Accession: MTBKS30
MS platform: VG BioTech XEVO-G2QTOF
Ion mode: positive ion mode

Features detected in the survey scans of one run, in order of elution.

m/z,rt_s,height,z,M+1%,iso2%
294.193,96,5.7e2,-,-,-
188.092,96,9.5e2,-,-,-
241.154,96,5.0e2,-,-,-
157.016,97,4.9e2,-,-,-
229.157,97,4.9e2,-,-,-
188.092,97,7.6e2,1,14,-
157.012,98,5.7e2,-,-,-
344.092,98,5.2e2,-,-,-
294.191,98,7.4e2,-,-,-
241.159,98,4.5e2,-,-,-
241.153,100,6.0e2,-,-,-
130.049,100,7.0e2,-,-,-
344.090,100,5.9e2,-,-,-
130.968,100,5.6e2,-,-,-
229.150,101,5.2e2,-,-,-
153.040,102,6.4e2,-,-,-
128.950,102,5.5e2,-,-,-
139.001,102,5.8e2,-,-,-
344.087,103,5.4e2,-,-,-
251.142,103,4.9e2,-,-,-
202.142,103,6.7e2,-,-,-
202.145,105,7.8e2,1,17,-
199.151,105,6.0e2,-,-,-
278.123,105,5.2e2,-,-,-
127.039,105,4.8e2,-,-,-
145.050,105,4.6e2,-,-,-
165.051,105,4.4e2,-,-,-
142.122,106,5.6e2,-,-,-
292.024,106,5.3e2,-,-,-
277.068,106,4.8e2,-,-,-
229.154,106,1.4e3,-,-,-
165.054,106,8.6e2,-,-,-
292.029,106,5.1e2,-,-,-
203.183,107,8.1e2,-,-,-
136.078,107,5.2e2,-,-,-
176.089,107,7.5e2,-,-,-
251.134,108,7.7e2,-,-,-
308.201,108,7.7e2,-,-,-
420.221,108,5.8e2,-,-,-
352.140,108,1.0e3,-,-,-
406.204,109,7.6e2,-,-,-
420.221,109,5.6e2,-,-,-
163.038,109,1.0e3,-,-,-
176.092,109,6.1e2,-,-,-
174.124,109,5.1e2,-,-,-
307.085,109,4.4e2,-,-,-
86.096,109,1.1e3,-,-,-
432.223,109,5.9e2,-,-,-
476.124,109,5.1e2,1,14,-
130.963,109,4.3e2,-,-,-
170.045,110,5.1e2,-,-,-
139.094,110,7.5e2,-,-,-
353.145,110,5.7e2,-,-,-
420.228,110,4.6e2,-,-,-
308.196,110,9.9e2,-,-,-
251.137,111,4.8e2,-,-,-
476.126,111,4.4e2,-,-,-
259.069,111,5.7e2,-,-,-
251.139,111,5.3e2,-,-,-
268.105,111,6.0e2,-,-,-
353.142,112,6.1e2,-,-,-
181.049,112,7.8e2,-,-,-
167.070,112,8.5e2,-,-,-
251.136,113,4.5e2,-,-,-
146.059,113,6.5e2,-,-,-
268.099,113,4.9e2,-,-,-
128.950,113,4.6e2,-,-,-
212.092,113,4.4e2,-,-,-
188.126,113,7.1e2,-,-,-
308.193,113,5.1e2,-,-,-
269.149,114,6.9e2,-,-,-
163.038,115,6.1e2,-,-,-
259.077,115,4.5e2,-,-,-
152.056,115,8.6e2,-,-,-
305.169,115,7.9e2,-,-,-
204.185,115,4.6e2,-,-,-
171.065,116,6.7e2,1,22,-
171.061,116,5.5e2,-,-,-
259.073,116,6.9e2,-,-,-
476.130,116,4.5e2,-,-,-
158.002,116,4.3e2,-,-,-
200.163,116,7.2e2,-,-,-
211.056,116,5.8e2,-,-,-
476.119,117,1.0e3,-,-,-
259.077,117,6.2e2,-,-,-
476.127,117,1.1e3,-,-,-
181.049,117,8.2e2,1,23,-
139.039,117,6.2e2,-,-,-
265.151,117,4.6e2,-,-,-
145.047,117,4.3e2,-,-,-
181.052,117,6.7e2,-,-,-
476.110,117,5.4e2,-,-,-
130.966,117,6.6e2,-,-,-
198.078,118,4.7e2,-,-,-
346.114,118,7.9e2,-,-,-
326.142,118,7.1e2,-,-,-
178.085,118,9.5e2,-,-,-
141.958,118,6.1e2,-,-,-
241.154,118,1.0e3,-,-,-
346.112,118,8.6e2,-,-,-
605.233,118,6.4e2,-,-,-
237.087,119,1.3e3,-,-,-
415.100,119,5.5e2,-,-,-
146.059,119,6.5e2,-,-,-
265.155,119,8.1e2,1,21,-
165.054,119,9.3e2,-,-,-
325.129,119,9.2e2,-,-,-
125.063,119,4.7e2,-,-,-
138.091,120,6.0e2,-,-,-
146.164,120,6.1e2,-,-,-
355.100,120,5.5e2,-,-,-
422.113,120,4.7e2,-,-,-
302.086,120,6.1e2,-,-,-
259.074,120,8.7e2,-,-,-
211.060,120,1.3e3,-,-,-
137.059,120,8.2e2,-,-,-
241.155,120,6.5e2,-,-,-
204.089,121,6.4e2,1,18,-
363.158,121,5.4e2,-,-,-
222.096,121,9.5e2,-,-,-
173.568,121,4.7e2,-,-,-
259.073,121,1.0e3,-,-,-
222.100,121,4.5e2,-,-,-
144.101,121,5.6e2,-,-,-
468.151,122,1.0e3,-,-,-
204.083,122,9.4e2,-,-,-
128.952,122,5.1e2,-,-,-
544.228,122,5.7e2,-,-,-
480.245,122,6.6e2,-,-,-
355.110,122,4.5e2,-,-,-
211.060,122,5.5e2,-,-,-
355.096,122,4.4e2,-,-,-
468.154,122,4.8e2,-,-,-
197.079,123,6.6e2,-,-,-
306.105,123,6.4e2,-,-,-
163.087,123,4.9e2,-,-,-
605.225,123,6.6e2,-,-,-
432.237,123,5.3e2,-,-,-
306.099,123,6.2e2,-,-,-
318.048,123,5.0e2,-,-,-
371.141,123,4.6e2,-,-,-
229.103,123,4.6e2,-,-,-
172.580,123,4.6e2,-,-,-
303.091,124,7.0e2,-,-,-
318.038,124,5.2e2,-,-,-
209.092,124,4.8e2,-,-,-
480.243,124,1.2e3,-,-,-
319.045,124,6.1e2,-,-,-
303.073,124,5.4e2,-,-,-
197.062,124,5.2e2,-,-,-
169.103,124,9.9e2,-,-,-
145.049,124,8.8e2,-,-,-
127.038,124,6.1e2,-,-,-
229.107,124,8.1e2,-,-,-
582.165,124,4.6e2,-,-,-
303.084,124,1.1e3,1,14,-
605.220,124,9.1e2,-,-,-
158.088,124,5.5e2,-,-,-
169.107,125,8.2e2,-,-,-
318.042,125,5.8e2,-,-,-
172.581,125,8.7e2,2,20,-
400.145,125,1.4e3,-,-,-
172.579,125,9.7e2,2,17,-
153.054,125,5.3e2,-,-,-
158.092,125,4.5e2,-,-,-
476.120,125,1.2e3,-,-,-
197.057,125,9.0e2,-,-,-
141.958,125,4.3e2,-,-,-
606.233,125,1.0e3,-,-,-
397.183,127,4.4e2,-,-,-
251.140,127,4.4e2,-,-,-
181.047,127,1.1e3,-,-,-
271.076,127,7.9e2,-,-,-
209.044,127,6.0e2,-,-,-
271.071,127,7.8e2,-,-,-
190.049,127,4.5e2,-,-,-
128.952,127,4.4e2,-,-,-
293.115,127,7.1e2,-,-,-
293.110,128,5.2e2,1,31,-
311.126,128,1.0e3,-,-,-
169.048,128,6.6e2,-,-,-
606.240,128,1.0e3,-,-,-
356.107,128,6.4e2,-,-,-
313.092,128,4.6e2,-,-,-
169.050,129,6.6e2,-,-,-
345.140,129,8.5e2,-,-,-
127.070,129,1.2e3,-,-,-
181.045,129,4.8e2,-,-,-
345.143,129,1.1e3,-,-,-
467.047,129,8.8e2,-,-,-
150.072,129,6.9e2,-,-,-
139.038,129,6.2e2,-,-,-
311.128,130,6.5e2,-,-,-
606.236,130,1.1e3,1,24,-
353.090,130,7.4e2,1,29,-
190.106,130,5.1e2,-,-,-
337.088,130,4.9e2,-,-,-
373.114,130,4.3e2,-,-,-
321.094,130,9.7e2,-,-,-
370.241,130,5.9e2,-,-,-
